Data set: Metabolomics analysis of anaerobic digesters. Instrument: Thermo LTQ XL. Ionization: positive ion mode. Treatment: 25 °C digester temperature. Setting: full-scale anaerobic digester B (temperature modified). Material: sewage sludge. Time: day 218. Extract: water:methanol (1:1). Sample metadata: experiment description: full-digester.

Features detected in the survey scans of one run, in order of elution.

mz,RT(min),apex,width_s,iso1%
197.059,9.20,9.3e3,18,-
179.035,9.20,8.5e3,14,-
359.229,9.21,1.1e4,10,-
319.136,9.21,1.0e4,8,-
737.566,9.21,9.1e3,10,-
203.139,9.23,7.3e4,12,-
153.090,9.23,2.4e4,20,-
178.125,9.24,4.5e4,31,-
267.172,9.24,1.1e4,15,-
294.929,9.24,1.1e4,18,-
269.098,9.24,1.0e4,4,-
200.018,9.24,8.6e3,10,-
140.001,9.26,1.6e5,33,-
326.067,9.26,5.1e4,15,-
286.107,9.26,4.1e4,19,-
247.166,9.26,1.1e4,17,-
155.087,9.26,1.0e4,15,-
217.004,9.27,1.3e4,18,-
60.044,9.29,3.3e5,8,-
179.048,9.29,9.6e4,15,-
117.113,9.29,4.3e4,22,-
256.973,9.29,1.6e4,8,-
294.895,9.29,1.2e4,8,-
317.218,9.29,9.2e3,13,-
136.940,9.30,9.3e4,47,-
237.944,9.30,1.9e4,29,-
138.938,9.30,1.6e4,19,-
256.964,9.30,1.1e4,29,-
345.213,9.30,8.3e3,7,-
96.921,9.30,8.0e3,11,-
64.015,9.32,2.5e5,17,-
287.036,9.32,1.2e5,13,-
158.996,9.32,6.1e4,38,-
325.073,9.32,5.5e4,25,-
288.119,9.32,2.4e4,11,-
286.183,9.32,9.9e3,19,-
164.106,9.33,2.8e4,4,-
288.117,9.35,3.1e4,20,-
201.026,9.35,2.8e4,56,-
287.121,9.35,1.3e4,13,-
278.955,9.35,1.0e4,27,-
325.073,9.36,7.2e4,5,-
309.098,9.36,2.2e4,16,-
324.992,9.36,2.1e4,7,-
124.086,9.36,1.6e4,37,-
98.975,9.36,1.3e4,26,-
379.136,9.36,9.5e3,20,-
289.032,9.36,9.3e3,12,-
406.203,9.36,9.1e3,12,-
354.941,9.36,8.2e3,11,-
170.128,9.38,9.2e4,19,-
120.966,9.38,4.4e4,52,-
304.063,9.38,4.0e4,11,-
286.135,9.38,1.2e4,17,-
184.045,9.38,1.0e4,21,-
182.081,9.38,9.1e3,10,-
270.093,9.38,8.7e3,12,-
219.017,9.39,6.2e4,47,-
114.091,9.39,1.6e4,9,-
498.364,9.39,1.2e4,7,-
252.101,9.39,8.4e3,13,-
309.018,9.39,8.0e3,8,-
123.091,9.41,1.5e5,28,-
268.097,9.41,3.6e4,9,-
316.986,9.41,1.6e4,20,-
297.966,9.41,1.2e4,14,-
423.163,9.41,1.1e4,6,-
288.039,9.41,1.1e4,16,-
74.096,9.42,2.2e5,17,-
81.988,9.42,3.1e4,47,-
324.060,9.42,1.3e4,30,-
610.179,9.42,8.4e3,8,-
105.042,9.42,7.9e3,14,-
99.091,9.42,7.7e3,9,-
151.096,9.44,9.9e3,9,-
167.110,9.44,8.8e3,6,-
223.074,9.45,2.9e4,15,-
286.089,9.45,9.7e3,10,-
60.044,9.47,3.1e5,12,-
305.087,9.47,1.8e4,38,-
222.005,9.47,1.4e4,18,-
218.033,9.48,3.9e4,48,-
77.071,9.48,8.1e3,8,-
165.109,9.50,2.0e5,11,-
286.137,9.50,1.1e4,10,-
75.100,9.50,8.6e3,22,-
286.106,9.51,5.4e4,21,-
219.134,9.51,3.4e4,16,-
430.302,9.51,3.3e4,11,-
131.162,9.51,3.1e4,13,-
324.077,9.51,1.4e4,14,-
81.044,9.51,1.0e4,9,-
455.347,9.51,9.7e3,57,-
364.284,9.53,1.8e4,12,-
164.099,9.53,1.1e4,11,-
326.065,9.54,4.6e4,13,-
212.087,9.54,3.4e4,26,-
166.112,9.54,1.4e4,26,-
240.999,9.54,1.2e4,24,-
394.231,9.54,1.0e4,6,-
268.098,9.56,3.9e4,13,-
288.120,9.56,2.2e4,9,-
326.068,9.57,5.8e4,23,-
100.112,9.57,1.3e4,23,-
200.026,9.57,1.1e4,8,-
274.176,9.57,9.9e3,15,-
165.109,9.59,3.1e5,5,-
64.015,9.59,2.7e5,6,-
286.120,9.59,6.0e4,12,-
59.060,9.59,3.3e4,8,-
246.206,9.59,2.9e4,28,-
458.637,9.59,1.4e4,19,-
354.040,9.59,1.1e4,13,-
171.132,9.59,1.0e4,21,-
306.264,9.59,9.3e3,22,-
77.004,9.59,8.2e3,13,-
305.047,9.60,1.3e5,17,8
203.139,9.60,5.3e4,15,-
334.054,9.60,3.0e4,12,-
270.093,9.60,1.1e4,8,-
479.276,9.60,9.4e3,16,-
60.044,9.62,3.1e5,11,-
74.096,9.62,2.6e5,12,-
88.075,9.62,2.3e5,52,-
72.080,9.62,1.8e4,5,-
267.172,9.62,8.5e3,8,-
138.938,9.63,1.4e4,12,-
114.091,9.63,1.0e4,4,-
118.086,9.65,2.6e5,11,-
322.074,9.65,7.0e4,16,-
178.125,9.65,6.1e4,29,-
349.084,9.65,3.8e4,18,-
370.014,9.65,3.8e4,12,-
145.108,9.65,3.5e4,7,-
316.063,9.65,3.0e4,13,-
163.133,9.65,8.9e3,16,-
222.005,9.65,8.5e3,13,-
242.087,9.66,3.0e4,22,-
309.099,9.66,2.8e4,17,-
343.003,9.66,2.3e4,14,-
307.043,9.66,1.5e4,13,-
99.091,9.66,9.7e3,18,-
184.045,9.66,9.2e3,10,-
325.073,9.68,8.0e4,18,-
222.152,9.68,1.6e4,34,-
172.152,9.68,8.8e3,13,-
324.062,9.69,1.5e4,10,-
402.047,9.69,1.2e4,11,-
74.096,9.71,2.6e5,10,-
593.201,9.71,2.3e4,13,-
220.075,9.71,1.2e4,21,-
164.096,9.71,1.2e4,16,-
104.992,9.71,1.1e4,10,-
164.100,9.71,9.5e3,7,-
260.160,9.72,2.2e4,11,-
104.992,9.72,1.3e4,20,-
199.180,9.72,1.2e4,12,-
164.124,9.72,9.8e3,11,-
286.090,9.72,9.7e3,4,-
158.984,9.72,7.8e3,12,-
308.096,9.74,3.5e5,47,6
189.123,9.74,3.5e4,10,-
384.082,9.74,3.4e4,50,-
260.044,9.74,1.8e4,11,-
146.099,9.74,1.3e4,25,-
611.172,9.74,1.3e4,15,-
288.121,9.74,1.3e4,11,-
205.118,9.74,1.0e4,10,-
270.094,9.74,9.1e3,12,-
525.864,9.74,8.4e3,18,-
571.220,9.75,2.1e4,12,-
104.107,9.75,1.2e4,26,-
610.176,9.75,1.1e4,12,-
246.145,9.75,9.1e3,9,-
98.975,9.75,8.0e3,12,-
224.070,9.77,6.4e4,14,-
247.058,9.77,3.4e4,5,-
214.083,9.77,1.5e4,4,-
114.091,9.77,1.3e4,12,-
398.002,9.77,1.1e4,15,-
105.042,9.77,8.5e3,9,-
83.060,9.77,8.4e3,12,-
286.129,9.78,2.3e4,26,-
183.047,9.78,2.2e4,15,-
81.988,9.78,2.1e4,4,-
146.094,9.78,1.8e4,16,-
176.139,9.80,3.5e5,4,-
268.103,9.80,8.2e4,21,-
609.176,9.80,5.5e4,23,-
197.059,9.80,4.4e4,11,-
226.123,9.80,7.9e3,7,-
449.216,9.81,2.1e5,4,12
263.178,9.81,1.4e5,4,-
281.189,9.81,8.5e4,4,-
330.151,9.81,5.2e4,6,-
286.096,9.81,2.6e4,14,-
553.209,9.81,2.3e4,14,-
286.133,9.81,1.4e4,12,-
151.096,9.81,1.1e4,17,-
286.092,9.83,1.7e4,4,-
